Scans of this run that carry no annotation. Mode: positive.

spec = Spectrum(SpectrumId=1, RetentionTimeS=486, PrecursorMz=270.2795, mz=[270.2802,95.0835,83.0835,150.1398,214.2093,169.9795], rel_int=[100.0,3.1,2.5,2.4,2.3,2.0])

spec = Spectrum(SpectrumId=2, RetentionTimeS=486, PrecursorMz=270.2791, mz=[270.2803,95.0838,109.0987,83.0831,212.8965,85.0990,111.1168,172.0704], rel_int=[100.0,2.5,2.4,1.9,1.6,1.4,1.4,1.2])

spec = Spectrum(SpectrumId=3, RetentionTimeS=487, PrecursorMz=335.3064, mz=[335.3075,333.3253,317.2902,180.1533,227.1968,333.0782,149.1103,109.0674,289.2621,163.1203,318.2861,293.2800,148.0977,252.2446,333.1823,139.1102,292.3004,297.2791,125.0673,197.1324,306.2275,153.1256], rel_int=[100.0,41.9,27.3,13.5,13.1,11.4,11.1,10.4,10.0,9.3,8.6,8.3,8.0,8.0,8.0,6.9,6.9,6.9,6.6,6.6,6.6,6.2])

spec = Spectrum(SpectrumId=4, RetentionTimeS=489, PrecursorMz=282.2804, mz=[282.2778,83.0871,98.0977,93.0599,97.1075,264.2652,124.1138,159.1221,138.1273,153.1543,111.1143,133.0824,153.1370,185.1742,81.0697,237.1862,89.0561,134.0898,152.1349,265.2718,166.1475,95.0841], rel_int=[100.0,14.3,11.5,11.0,10.8,9.9,9.4,8.7,8.0,8.0,6.7,6.4,6.4,6.4,5.7,5.7,5.5,5.3,5.1,5.1,4.8,4.1])

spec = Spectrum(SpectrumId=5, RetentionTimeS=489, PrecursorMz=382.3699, mz=[382.3679,322.3135,366.3685,97.1013,81.0661,365.3420,269.1941,95.0900,146.1113,89.0642,218.1613,145.1059,159.1211,189.1603,121.1000,321.3036,88.0744,115.0750,123.1164,137.1353,239.1756,159.0838], rel_int=[100.0,14.0,12.5,12.0,11.2,10.9,9.6,9.1,8.8,8.6,8.6,8.3,8.3,7.3,6.8,6.8,6.0,6.0,6.0,6.0,6.0,5.7])

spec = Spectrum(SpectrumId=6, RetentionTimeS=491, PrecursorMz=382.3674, mz=[382.3695,380.3805,365.3398,97.1022,338.3413,135.1160,85.1007,109.1008,111.1150,203.1286,366.3457,364.3535,366.3825,380.3000,117.0714,197.1391,380.3409,148.0892,300.2888,305.3557,87.0435,133.0923], rel_int=[100.0,10.3,10.2,9.9,8.9,8.3,7.7,7.5,7.5,7.1,6.9,6.6,6.6,6.4,5.8,5.5,5.2,4.7,4.7,4.6,4.4,4.3])

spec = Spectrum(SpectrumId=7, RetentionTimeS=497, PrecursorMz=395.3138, mz=[395.3147,393.3081,266.7359,155.0852,315.2556,376.1958,119.0789,374.3966,85.0999,378.3593,116.9764,393.2397,96.0439,174.9993,175.1470,385.8335,162.1302,170.0512,109.0752,195.1170,136.1126,177.0910], rel_int=[100.0,6.2,4.4,3.3,3.3,3.3,3.2,3.2,3.1,3.0,2.9,2.9,2.7,2.7,2.6,2.6,2.5,2.5,2.4,2.4,2.3,2.3])

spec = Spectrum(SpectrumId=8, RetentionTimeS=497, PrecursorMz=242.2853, mz=[242.2837,85.1009,99.1203,158.0644,167.0988,173.0634,159.0887,199.2198], rel_int=[100.0,11.1,4.3,3.9,3.2,3.1,2.7,2.7])

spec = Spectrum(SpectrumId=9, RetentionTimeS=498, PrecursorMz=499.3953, mz=[499.3990,114.0545,497.3505,497.4517,317.3205,496.4071,123.1171,109.1027,496.3738,83.0875,232.1310,137.1329,190.1668,89.0577,403.3069,318.3216,496.8379,288.2960,475.4017,199.1309,295.7022,151.1495], rel_int=[100.0,89.4,28.3,27.4,27.0,24.0,21.0,17.1,15.7,15.4,14.3,13.1,10.8,10.6,9.4,9.0,9.0,8.8,8.8,8.5,8.5,8.3])

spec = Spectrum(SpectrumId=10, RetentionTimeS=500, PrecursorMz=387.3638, mz=[387.3614,369.3451,95.0827,173.1332,85.0670,135.1193,175.1475,119.0888,97.1002,159.1165,111.0838,93.0707,297.3452,235.2549,155.0876,219.2134,256.1978,301.3007,111.1202,151.1033,231.1141,370.3747], rel_int=[100.0,25.4,23.3,19.2,16.6,15.7,14.9,14.0,13.4,13.4,11.1,10.5,10.5,10.2,9.9,9.9,9.9,9.9,9.6,9.6,9.6,9.3])

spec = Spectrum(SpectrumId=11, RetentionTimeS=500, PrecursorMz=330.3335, mz=[330.3361,312.3253,313.3269,282.3137,145.1834,294.3022,184.0797,82.0715,151.1482,83.0871,207.1247,268.3012,290.8746,171.1767,283.1586,312.2668,109.0960,313.2830,81.0679,216.1422], rel_int=[100.0,70.9,46.1,16.5,11.0,8.0,7.7,7.1,6.6,6.3,5.8,5.8,5.8,5.5,5.5,5.5,5.2,5.2,4.9,4.9])

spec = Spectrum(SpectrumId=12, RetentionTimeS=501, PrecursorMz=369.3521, mz=[352.3580,369.3484,367.2986,353.3711,121.1018,233.2240,107.0843,355.0767,97.0988,125.1337,95.0839,163.1483,147.1151,322.3534,123.1146,205.1916,103.1242,326.2854,81.0673,135.1144,110.1022,240.0855], rel_int=[100.0,55.4,35.6,22.6,20.6,13.6,13.3,13.0,12.7,12.7,12.1,12.1,11.9,10.2,9.3,9.0,8.8,8.8,8.5,8.2,7.9,7.9])

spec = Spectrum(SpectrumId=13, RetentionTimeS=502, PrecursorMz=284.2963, mz=[284.2958,282.2780,136.1215,246.2824,239.1604,265.2536,195.1230,228.2374,97.8683], rel_int=[100.0,5.9,5.4,4.3,4.0,3.5,3.1,3.1,3.0])

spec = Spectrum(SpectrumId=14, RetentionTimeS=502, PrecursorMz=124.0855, mz=[124.0864,83.0600,95.0828], rel_int=[100.0,2.7,1.2])

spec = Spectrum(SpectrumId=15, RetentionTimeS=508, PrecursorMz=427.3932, mz=[427.3955,409.3840,191.1771,85.0264,109.0993,205.1985,137.1332,217.1930,410.3976,121.0986,311.2931,229.1984,303.2728,161.1313,131.0822,409.3284,196.1178,95.0824,411.3681,412.3282,277.2527,328.2344], rel_int=[100.0,57.3,25.9,18.8,18.4,14.3,11.9,11.8,10.9,10.3,9.4,9.0,8.9,8.7,8.0,7.6,6.7,6.5,6.5,6.1,6.0,5.8])

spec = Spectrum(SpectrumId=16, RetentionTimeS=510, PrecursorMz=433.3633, mz=[191.1067,98.9836,433.3607,164.0834,192.1105,431.3505,152.0832,165.0891,189.0947,151.0759,150.0629,414.3499,135.0808,325.3090,203.1054,121.1012,415.3572,219.1395,217.1234,97.0645,96.0878,326.3156], rel_int=[100.0,54.0,32.2,14.8,13.0,11.4,10.7,9.1,9.1,7.4,7.0,6.1,5.8,5.7,5.4,4.8,4.6,4.4,4.3,3.7,3.6,3.5])

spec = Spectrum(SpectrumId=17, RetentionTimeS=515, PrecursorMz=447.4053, mz=[195.1228,447.4061,89.0591,133.0868,177.1156,445.2438,85.0990,165.0872,113.1328,341.3342,133.0670,255.2663,177.0587,195.0974,361.0323,85.0664,445.3523,97.1002,431.3738,127.1505,101.0947,407.3277], rel_int=[100.0,91.8,64.6,28.1,16.9,10.9,9.7,7.4,6.6,6.6,5.8,5.6,5.4,5.3,5.3,4.9,4.9,4.8,4.8,4.7,4.5,4.5])

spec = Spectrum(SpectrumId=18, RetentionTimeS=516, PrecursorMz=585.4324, mz=[585.4347,566.5146,345.3544,465.3952,525.4146,280.2603,405.3802,403.3988,583.3903,109.1020,567.5122,83.0831,582.4114,582.9126,123.1150,466.3950,81.0694,526.4248,119.0860,363.3595,220.2031,311.2944], rel_int=[100.0,16.8,15.7,10.4,9.9,6.8,5.5,4.9,4.4,4.3,3.9,3.8,3.7,3.6,3.6,3.5,3.3,3.1,3.0,2.8,2.7,2.7])

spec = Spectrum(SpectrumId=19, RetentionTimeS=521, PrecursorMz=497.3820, mz=[497.3820,481.4177,494.5625,114.0552,482.4155,495.5702,98.9834,83.0846,494.4339,267.1712,109.1031,260.1946,439.3799,125.1314,263.2682,319.3382,123.1174,256.7269,275.2130,446.4176,128.0666,135.1158], rel_int=[100.0,22.4,15.7,12.9,9.9,8.4,4.8,3.9,3.3,3.0,2.8,2.6,2.6,2.5,2.1,2.1,2.0,1.9,1.9,1.8,1.8,1.8])

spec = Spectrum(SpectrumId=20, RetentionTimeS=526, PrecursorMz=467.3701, mz=[467.3722,84.0809,98.9811,301.0721,449.3595,135.1160,263.2788,89.0566,289.2982,447.2886,465.4312,135.1018,427.3596,465.2951,196.0955,354.3415,183.1741,85.1038,239.1423,452.7132,127.1496,128.1074], rel_int=[100.0,3.2,2.2,2.0,1.6,1.6,1.6,1.5,1.4,1.3,1.3,1.2,1.2,1.2,1.2,1.2,1.1,1.1,1.1,1.1,1.0,1.0])

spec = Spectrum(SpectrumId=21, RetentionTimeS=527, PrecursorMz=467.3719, mz=[467.3723,84.0802,146.1075,421.3534,465.4188,98.9826,184.0736,424.3400,299.0820,203.1055,231.1717,254.0852,349.7654,189.0757,296.1182,143.0160,262.1102,165.0878,231.2035,321.2566,383.3226,189.1254], rel_int=[100.0,8.3,5.3,4.7,4.7,4.3,4.3,3.7,3.5,3.3,3.3,3.3,3.2,3.0,3.0,2.9,2.8,2.7,2.7,2.7,2.7,2.5])

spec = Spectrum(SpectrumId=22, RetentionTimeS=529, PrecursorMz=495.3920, mz=[98.9834,267.1725,435.3613,457.3415,436.3697,268.1757,116.9929,267.1346,437.3698,452.3614,493.3941,421.8522,461.4640,173.0623,187.1041,283.1684,475.4128,100.9861,180.0787,265.1630,233.2218,479.3903], rel_int=[100.0,15.9,15.6,5.5,5.3,4.7,4.3,2.1,1.5,1.4,1.3,1.3,1.2,1.1,1.1,1.1,1.1,1.1,1.1,1.1,1.0,1.0])

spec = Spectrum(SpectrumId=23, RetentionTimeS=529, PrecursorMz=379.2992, mz=[379.3033,173.0961,171.0815,377.3569,211.1088,225.1262,359.3423,174.0989,149.1054,181.1025,95.0887,377.1471,266.1718,193.1082,196.0862,178.0761,198.1014,219.2079,251.1460,99.0762,174.1369,209.0926], rel_int=[100.0,44.8,21.6,17.8,17.7,14.7,13.1,12.0,10.8,9.9,9.1,8.8,7.0,6.6,6.6,5.8,5.3,5.3,5.0,4.8,4.8,4.8])

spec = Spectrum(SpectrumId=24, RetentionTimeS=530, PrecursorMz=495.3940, mz=[98.9837,267.1726,435.3618,268.1778,116.9950,457.3506,436.3539,437.3728,81.0698,493.3812,452.4207,492.3935,322.2787,493.5543,187.0416,291.7616,458.3592,194.1071,447.3132,203.1216,229.1886,448.2878], rel_int=[100.0,21.1,20.9,8.0,7.8,4.8,3.9,3.6,2.2,1.9,1.4,1.4,1.4,1.4,1.4,1.3,1.3,1.3,1.3,1.2,1.2,1.2])

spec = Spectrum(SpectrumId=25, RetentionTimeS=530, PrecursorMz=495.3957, mz=[98.9836,435.3624,267.1717,436.3648,116.9934,457.3435,435.3110,268.1814,100.9878,493.5269,493.3867,178.1168,433.4088,209.1642,377.3852,137.1367,95.0862], rel_int=[100.0,24.5,21.2,8.3,5.7,5.3,2.5,2.3,2.2,1.9,1.8,1.5,1.3,1.2,1.2,1.1,1.0])

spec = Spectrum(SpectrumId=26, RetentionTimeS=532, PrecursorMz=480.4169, mz=[98.9837,264.2670,464.4482,436.3593,236.2367,206.1158,267.1735,435.3564,268.1769,116.9932,480.4128,478.4388,194.1163,464.3931,282.2785,254.2522,437.3615,265.2719,80.9726,124.9391,224.2336,375.1381], rel_int=[100.0,33.4,20.4,13.5,12.2,11.5,10.9,8.8,7.8,7.7,6.9,6.5,6.5,5.0,4.0,3.7,3.4,3.2,3.2,3.2,3.0,2.9])

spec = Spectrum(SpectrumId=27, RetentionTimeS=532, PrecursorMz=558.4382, mz=[124.0863,123.0927,117.0899,215.1492,555.4437,125.0880,556.4324,186.1213,537.5124,81.0299,98.9820,109.0947,291.2168,331.2275,558.4401,233.1702,538.5250,555.5510,264.2749,157.1074,310.2437,484.3568], rel_int=[100.0,12.0,8.4,7.4,6.9,6.6,6.4,5.8,5.4,4.5,4.1,4.1,3.8,3.8,3.5,3.3,3.2,3.2,3.1,2.9,2.9,2.9])

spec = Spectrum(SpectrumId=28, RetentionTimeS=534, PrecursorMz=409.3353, mz=[409.3362,407.3349,98.9833,184.0748,197.0809,211.0965,357.3586,307.2473,159.1214,184.2118,393.3292,125.1278,205.2028,349.1828,360.9603,359.2338,163.1484,167.0846,212.1609,97.0993,201.1624,308.2604], rel_int=[100.0,22.2,17.0,10.1,7.7,4.5,2.9,2.8,2.8,2.7,2.6,2.5,2.5,2.5,2.5,2.4,2.3,2.3,2.3,2.2,2.2,2.2])

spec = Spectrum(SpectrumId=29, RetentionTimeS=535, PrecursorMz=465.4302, mz=[447.4199,81.0690,123.1174,448.4265,109.1002,97.1003,95.0835,151.1466,111.1140,429.4023,137.1315,149.1373,202.1804,85.0278,165.1616,181.1951,259.2385,85.0679,137.9920,291.2662,462.4129,137.1127], rel_int=[100.0,99.2,80.2,79.4,77.1,63.4,61.1,51.1,49.6,49.6,42.7,38.9,35.9,35.1,33.6,32.8,32.8,25.2,25.2,25.2,25.2,24.4])

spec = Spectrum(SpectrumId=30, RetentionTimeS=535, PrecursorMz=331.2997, mz=[331.3004,312.3362,329.3150,329.1568,135.0842,121.0988,260.2326,278.3044,120.0774,126.1182,166.0040,137.1101,91.0546,314.3321,329.2403,107.0422,329.2013,308.8985,328.9857], rel_int=[100.0,3.9,3.9,3.1,2.4,2.3,2.1,2.1,2.0,2.0,1.9,1.8,1.7,1.7,1.5,1.2,1.2,1.2,1.1])

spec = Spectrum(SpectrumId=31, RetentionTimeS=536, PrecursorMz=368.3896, mz=[368.3905,366.3631,85.1027,103.1210,200.2017,366.3169,183.1800,95.0842,172.1717,296.3326,284.2929,195.1129,349.2947,257.2705,353.3627,97.0987,175.1340,298.3090,273.2478,294.3130,323.1503,173.1758], rel_int=[100.0,7.3,6.1,5.8,5.6,5.5,5.4,5.0,4.9,4.7,4.0,3.4,3.3,3.2,2.9,2.8,2.7,2.7,2.4,2.3,2.3,2.2])

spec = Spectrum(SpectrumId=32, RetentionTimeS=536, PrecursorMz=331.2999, mz=[331.2985,121.0653,272.1043,310.2279,329.2397,312.3224,81.0707,184.0787,93.0676,122.0702,147.1031,329.1629,119.0825,107.0525,151.1219,328.7051,152.1070,300.0524,282.3026,329.3563], rel_int=[100.0,6.2,2.1,2.1,2.1,2.0,1.4,1.4,1.4,1.4,1.3,1.3,1.2,1.1,1.0,0.9,0.8,0.8,0.7,0.7])

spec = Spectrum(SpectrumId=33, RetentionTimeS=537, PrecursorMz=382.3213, mz=[173.0958,364.3160,382.3195,209.1346,365.3191,197.1329,349.2929,174.1041,195.1145,251.1826,196.1246,179.0842,181.1014,363.3026,237.1594,210.1448,367.3039,145.1022,198.1353,169.1005,95.0830,183.1198], rel_int=[100.0,31.1,22.0,15.1,14.4,14.2,11.7,10.5,10.4,10.0,9.8,8.7,7.9,6.9,5.6,5.2,5.0,5.0,5.0,4.5,4.4,4.4])

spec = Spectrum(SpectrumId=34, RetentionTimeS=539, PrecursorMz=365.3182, mz=[365.3187,363.2964,157.0993,197.1351,159.1171,183.1152,181.1015,195.1137,345.3263,180.1004,209.1299,210.1403,251.1779,253.1893,317.0349,349.2799,252.1725,193.1019,142.0759,143.0801,166.0721,154.1488], rel_int=[100.0,25.3,20.9,20.7,14.0,13.0,12.6,9.3,7.8,7.2,7.2,6.9,6.7,6.6,6.4,6.4,6.2,6.1,5.6,5.6,5.6,5.3])

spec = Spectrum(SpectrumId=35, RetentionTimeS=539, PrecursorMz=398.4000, mz=[396.3545,381.3774,109.1047,122.0916,380.3869,380.3344,173.1309,127.1465,270.2119,81.0687,97.0981,353.2991,197.1236,354.3186,107.0857,309.3065,98.9803,98.1007,209.1331,93.0669,95.0839,379.2991], rel_int=[100.0,99.1,59.0,45.1,44.2,31.1,30.3,29.5,29.5,27.9,27.9,27.9,24.6,24.6,22.9,22.9,22.1,21.3,21.3,19.7,18.8,18.8])

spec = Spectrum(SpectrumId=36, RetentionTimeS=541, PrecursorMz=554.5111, mz=[536.5024,264.2697,124.0852,265.2724,282.2813,537.5062,252.2686,538.5126,518.4930,536.4449,551.4084,298.2896,280.2632,551.3482,551.4688,538.4343,554.5162,538.4736,283.2887,500.4907,488.4840,552.5131], rel_int=[100.0,76.7,33.8,33.2,25.9,21.6,19.8,14.9,10.9,10.3,10.2,9.1,8.5,7.9,7.2,7.1,6.9,6.8,6.4,5.8,5.7,5.5])

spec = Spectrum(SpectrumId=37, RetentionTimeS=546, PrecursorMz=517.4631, mz=[515.3505,517.4581,128.0702,514.4531,515.4165,481.4504,84.0453,435.3524,98.9812,499.4388,135.1182,403.3519,149.1369,109.0996,107.0826,131.0869,500.4490,268.1759,90.0668,85.0631,133.1039,175.1501], rel_int=[100.0,82.0,53.8,48.2,37.7,25.2,24.9,24.6,21.0,20.0,17.1,17.1,16.4,12.8,12.5,12.1,12.1,11.8,11.1,10.8,10.8,10.8])

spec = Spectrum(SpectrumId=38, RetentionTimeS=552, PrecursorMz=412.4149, mz=[412.4113,395.3878,225.2391,410.3542,409.3365,95.0882,410.3973,193.1952,113.1279,151.0738,330.6832,135.1182,139.1472,105.0333,205.1205,241.1950,79.0531,87.0170,123.1144,304.3109,147.1126,247.2453], rel_int=[100.0,10.5,7.8,7.6,6.2,6.0,5.7,5.5,5.3,5.3,5.1,4.8,4.8,4.4,4.4,4.3,4.1,4.1,4.1,4.1,3.9,3.9])

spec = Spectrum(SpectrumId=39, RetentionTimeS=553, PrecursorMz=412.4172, mz=[412.4157,410.3666,145.1010,201.1688,410.0594,409.3643,97.1027,151.0733,172.0767,173.0842,396.3961,192.1358,111.1200,113.1330,392.4063,93.0682,185.1134,192.1098,155.1772,169.1949,259.2401,84.0816], rel_int=[100.0,7.9,6.8,5.4,5.1,4.7,4.5,4.3,4.3,4.3,4.3,4.2,4.0,4.0,4.0,3.9,3.9,3.9,3.7,3.7,3.7,3.6])

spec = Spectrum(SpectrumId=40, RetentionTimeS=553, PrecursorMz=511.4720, mz=[511.4656,128.0717,83.0860,508.4185,97.1020,509.4138,509.4426,465.4709,95.0843,429.4404,508.5493,98.9854,139.1491,377.3857,129.0625,492.4917,447.4563,509.2590,101.0698,123.1153,165.1614,137.1336], rel_int=[100.0,66.1,38.0,35.5,21.5,20.9,20.1,19.3,16.0,16.0,13.0,12.4,12.4,12.1,11.3,11.0,10.7,10.7,10.2,10.2,9.4,9.1])

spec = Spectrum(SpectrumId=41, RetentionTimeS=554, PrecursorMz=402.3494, mz=[402.3511,137.0591,177.0896,400.3678,138.0651,136.0494,178.0900,262.1892,149.0988,133.1017,283.2587,177.0494,163.0740,83.0844,101.0888,366.4394,86.1070,136.9425,264.2537,199.1429,399.3669,150.1351], rel_int=[100.0,30.0,27.4,14.5,11.4,10.2,5.0,5.0,3.9,3.1,2.8,2.8,2.7,2.5,2.5,2.4,2.4,2.4,2.2,2.1,2.1,2.0])

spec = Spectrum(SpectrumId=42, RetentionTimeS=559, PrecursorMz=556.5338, mz=[264.2684,556.5339,124.0850,538.5222,539.5190,536.4986,270.2784,252.2701,537.5073,520.5039,123.0895,518.4922,506.4992,125.0842,554.3420,265.2722,125.0713,554.5054,554.4460,458.3994,540.5272,553.4391], rel_int=[100.0,100.0,73.3,62.1,52.8,49.9,35.0,30.6,28.9,27.4,23.5,20.5,19.1,18.1,17.8,15.9,15.4,14.9,14.7,13.2,11.7,11.7])

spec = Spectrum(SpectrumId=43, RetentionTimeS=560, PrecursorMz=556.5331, mz=[556.5303,124.0858,538.5166,270.2805,252.2697,539.5224,521.5101,536.5077,520.5043,554.4274,125.0864,288.2905,284.2934,87.0441,419.3858,269.2687,554.4935,264.2671,540.5124,512.4470,253.2724,268.2657], rel_int=[100.0,51.9,35.9,18.5,16.8,14.2,9.6,9.5,6.9,6.2,6.1,5.2,4.8,4.4,4.4,4.0,4.0,3.7,3.7,3.2,3.0,2.9])

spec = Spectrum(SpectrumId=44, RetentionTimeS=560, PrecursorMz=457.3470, mz=[457.3423,454.3818,85.0291,455.3956,187.0378,454.3376,189.0411,181.0661,282.2924,394.1130,439.3700,347.3336,158.1268,216.1740,386.3852,435.3069,199.1846,202.2015,438.3704,455.2036,121.0129,238.1054], rel_int=[100.0,14.5,9.1,8.1,6.3,5.5,4.6,4.4,3.9,3.9,3.9,3.5,3.4,3.3,3.3,3.2,2.8,2.8,2.7,2.7,2.6,2.5])

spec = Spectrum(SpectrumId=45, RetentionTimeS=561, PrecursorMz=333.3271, mz=[333.3282,123.0913,318.3068,232.1801,91.0530,319.2962,122.0826,226.0823,331.2135,233.2035,319.2498,240.2710,166.0667,331.2642,244.1950,247.2174,331.3188], rel_int=[100.0,14.4,3.9,2.8,2.6,2.6,2.4,2.4,2.4,2.2,2.2,2.1,1.9,1.9,1.8,1.7,1.7])

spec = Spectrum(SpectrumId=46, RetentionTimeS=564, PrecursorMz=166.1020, mz=[124.0859,125.0705,125.0870,123.9549,85.0383,96.0843,148.0838,147.0899], rel_int=[100.0,12.0,10.4,6.7,6.3,6.1,6.1,3.9])

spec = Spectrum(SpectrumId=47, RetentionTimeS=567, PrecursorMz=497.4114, mz=[497.4096,98.9842,494.5665,435.3598,457.3433,495.5739,116.9934,267.1737,495.4461,479.4064,114.0578,436.3752,439.3962,240.2398,478.4261,317.2172,453.3299,299.6932,262.2668,494.4435,98.1083,121.0773], rel_int=[100.0,29.8,8.7,6.8,6.5,5.6,2.8,2.7,2.5,2.5,2.1,2.1,1.7,1.5,1.5,1.4,1.4,1.3,1.3,1.3,1.2,1.2])

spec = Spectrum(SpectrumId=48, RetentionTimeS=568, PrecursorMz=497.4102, mz=[497.4121,98.9849,494.5643,435.3633,457.3432,495.5727,495.3999,267.1713,221.1291,453.3429,439.4048,163.1130,264.2669,82.0138,449.3806,479.4053,494.4167,136.1207,436.3580,121.1029,285.1874,167.0809], rel_int=[100.0,14.3,8.0,5.7,3.5,3.2,1.8,1.8,1.7,1.7,1.4,1.3,1.3,1.2,1.2,1.2,1.1,1.1,1.1,1.0,1.0,1.0])

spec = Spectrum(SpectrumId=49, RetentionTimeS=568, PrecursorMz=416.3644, mz=[416.3656,151.0748,150.0671,191.1057,152.0826,414.3776,205.1196,123.0820,177.0919,414.3408,193.1224,121.1029,164.0821,136.0800,122.0758,293.2882,387.3333,119.0848,160.0845,372.3714,414.2936,135.0785], rel_int=[100.0,54.7,19.7,9.6,9.5,7.6,6.3,4.5,2.8,2.5,2.3,2.3,2.3,2.1,2.0,1.8,1.8,1.6,1.6,1.6,1.6,1.6])

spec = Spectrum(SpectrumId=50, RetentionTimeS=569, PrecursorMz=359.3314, mz=[359.3329,268.3015,91.0555,269.3105,339.3441,152.0034,341.2859,340.3462,192.1054,357.3390,147.0616,147.0816,150.1155,92.0584,121.0631,341.1453], rel_int=[100.0,13.4,5.9,3.7,3.1,2.6,2.6,2.3,2.2,1.9,1.9,1.8,1.7,1.6,1.6,1.6])

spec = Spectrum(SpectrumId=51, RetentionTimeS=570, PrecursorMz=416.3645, mz=[416.3647,151.0755,150.0675,191.1075,152.0819,414.3941,177.0884,81.0684,205.1220,176.0907,153.0829,192.1103,164.0818,150.0233,413.3702,209.1094,401.3907,141.1650,397.3468,271.1522,111.0406,263.8440], rel_int=[100.0,60.0,9.3,8.9,6.6,4.6,3.6,2.9,2.8,2.1,2.1,2.0,1.7,1.7,1.6,1.6,1.2,1.2,1.1,1.1,1.1,1.1])

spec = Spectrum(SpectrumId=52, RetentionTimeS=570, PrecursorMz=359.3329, mz=[359.3320,268.3018,91.0538,340.3546,217.2074,121.0350,268.2614,247.1628,339.3482,357.2760,163.1133,261.2258,115.0461,148.1098,275.2507,303.1430,357.3440,270.2974,231.8927], rel_int=[100.0,23.9,10.5,7.6,5.9,5.3,5.3,5.0,4.5,4.3,4.2,3.6,3.3,3.3,3.2,2.9,2.9,2.6,2.4])

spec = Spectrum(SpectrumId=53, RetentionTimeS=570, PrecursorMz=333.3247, mz=[333.3268,109.0717,331.2110,91.0556,122.0819,123.0913,137.1083,206.1409,331.3258,275.1215,305.2911,291.2414,331.1801,165.1089,191.1500,237.1510], rel_int=[100.0,3.6,3.6,2.2,2.2,2.2,1.7,1.7,1.6,1.5,1.5,1.4,1.4,1.3,1.3,1.3])

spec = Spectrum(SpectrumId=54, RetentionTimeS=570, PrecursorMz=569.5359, mz=[264.2684,550.5194,252.2701,551.5215,282.2826,532.5092,566.5658,458.3962,265.2698,311.3094,165.0896,567.5485,552.5117,429.3859,533.5133,567.4777,283.2818,268.2679,138.0700,253.2760,133.0829,299.3179], rel_int=[100.0,66.1,31.4,30.9,19.6,16.6,14.4,14.1,13.5,11.2,10.6,10.4,9.3,8.9,8.1,6.6,6.4,6.1,6.0,5.5,5.3,5.1])

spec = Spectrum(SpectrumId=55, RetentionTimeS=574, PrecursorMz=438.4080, mz=[98.9839,438.4097,436.3922,116.9942,100.9869,162.1268,80.9724,150.1267,268.1751,85.0996,123.1216,335.3402,322.0219,136.1149,176.1442,160.1071,205.1886,290.2582,407.8486,225.9801], rel_int=[100.0,74.9,16.3,5.4,2.7,2.4,2.3,2.3,1.8,1.5,1.4,1.4,1.4,1.3,1.2,1.2,1.1,1.1,1.1,1.0])

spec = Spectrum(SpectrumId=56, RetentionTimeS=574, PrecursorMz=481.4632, mz=[479.3282,478.4403,479.4467,98.9841,445.4361,463.4502,464.3943,85.0292,135.1186,340.2920,111.1188,143.1069,446.4346,97.0994,237.2327,124.9366,279.2748,249.2672,339.2851,465.4000,89.0592,111.0876], rel_int=[100.0,92.7,64.0,51.2,49.4,30.2,25.9,20.1,17.7,17.7,17.2,16.0,14.8,13.1,12.8,11.9,11.3,11.0,10.8,10.8,9.9,9.9])

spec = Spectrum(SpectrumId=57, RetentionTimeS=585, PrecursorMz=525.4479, mz=[525.4509,522.4308,523.4327,523.3784,522.3035,227.1800,192.1024,145.0896,269.2722,523.0249,132.0780,245.1432,522.3428,523.5178,310.2819,520.4948,506.4909], rel_int=[100.0,78.9,39.6,5.6,5.5,4.6,4.1,3.3,3.3,3.1,2.9,2.9,2.9,2.8,2.7,2.4,2.0])

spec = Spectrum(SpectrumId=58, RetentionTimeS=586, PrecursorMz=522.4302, mz=[522.4319,520.4150,194.1170,206.1181,503.4730,327.1963,192.1023,178.0832,117.0901,187.1484,155.1772,476.4131,259.1501,252.2653,519.3981,436.0638,520.5815,250.2505,477.4165,490.5027,507.4301,200.2030], rel_int=[100.0,5.3,1.4,1.3,0.9,0.9,0.9,0.9,0.8,0.8,0.7,0.7,0.7,0.6,0.6,0.6,0.6,0.5,0.5,0.5,0.5,0.5])

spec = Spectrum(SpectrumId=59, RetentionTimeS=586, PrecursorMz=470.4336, mz=[470.4372,84.0795,468.4176,452.3893,468.3745,217.1940,153.1327,283.2667,319.3405,161.0563,175.1094,400.3891,247.2449,123.1149,254.9188,329.2877,171.1153,444.3730,467.3989,450.4105,191.1790,378.4346], rel_int=[100.0,35.0,20.4,9.7,8.6,8.2,7.1,7.1,7.1,6.9,6.4,6.4,6.2,5.8,5.6,5.6,5.2,5.2,5.2,5.1,4.9,4.9])

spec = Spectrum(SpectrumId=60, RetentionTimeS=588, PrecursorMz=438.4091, mz=[438.4086,98.9837,436.3940,162.1261,177.1485,116.9936,150.1279,227.1687,176.1459,268.1830,412.3076,240.1718,248.2617,230.1958,310.2577,189.1587,107.0695,223.1157,436.3365,161.9923,308.2009,418.3884], rel_int=[100.0,39.2,22.6,4.2,2.5,2.4,2.2,1.5,1.3,1.2,1.2,1.2,1.2,1.2,1.2,1.1,1.0,1.0,1.0,1.0,0.9,0.9])

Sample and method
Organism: Homo sapiens
Mass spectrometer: maXis
Study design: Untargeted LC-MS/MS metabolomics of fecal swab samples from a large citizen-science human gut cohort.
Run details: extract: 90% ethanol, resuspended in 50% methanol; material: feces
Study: AmericanGut3K dataset
Keywords: Fecal
Accession: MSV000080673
